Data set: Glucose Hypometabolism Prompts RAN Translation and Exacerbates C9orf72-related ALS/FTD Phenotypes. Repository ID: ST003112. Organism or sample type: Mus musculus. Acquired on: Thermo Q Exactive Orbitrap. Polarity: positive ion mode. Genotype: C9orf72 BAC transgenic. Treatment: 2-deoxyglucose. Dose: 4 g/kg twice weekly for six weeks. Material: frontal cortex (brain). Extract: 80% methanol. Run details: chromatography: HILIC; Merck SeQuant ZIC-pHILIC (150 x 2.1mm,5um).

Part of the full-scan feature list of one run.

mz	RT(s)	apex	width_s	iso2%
278.210	207	7.8e4	65	-
79.041	207	3.8e4	23	-
144.174	208	1.2e5	24	-
296.098	209	3.1e5	31	-
165.084	209	5.3e4	22	-
281.229	211	7.2e4	48	-
234.161	211	5.8e4	32	-
148.060	211	4.3e4	171	-
200.236	211	3.2e4	43	-
161.091	212	3.6e5	22	8
236.200	212	2.5e5	37	-
202.179	212	1.2e5	29	-
144.065	212	9.5e4	28	-
133.105	212	4.8e4	157	-
190.158	212	3.0e4	50	-
154.049	213	1.0e5	19	-
206.153	213	7.6e4	30	-
177.065	213	7.4e4	17	-
194.190	213	5.4e4	32	-
264.195	213	5.2e4	42	-
185.091	213	4.0e4	44	-
175.047	213	3.5e4	16	-
157.097	215	5.1e4	43	-
158.190	215	5.1e4	38	-
188.091	215	4.4e4	33	-
97.039	215	3.3e4	73	-
235.118	216	3.7e4	23	-
131.081	217	8.0e4	47	-
143.117	219	8.3e4	30	-
150.127	219	7.1e4	27	-
126.066	219	6.3e4	93	-
167.092	220	2.4e5	20	-
137.070	220	1.1e5	23	-
191.081	220	1.1e5	9	-
150.058	220	7.3e4	22	-
224.127	220	5.0e4	31	-
150.077	220	3.6e4	28	-
158.092	221	1.7e5	20	-
133.076	221	1.0e5	24	-
216.159	221	5.7e4	62	-
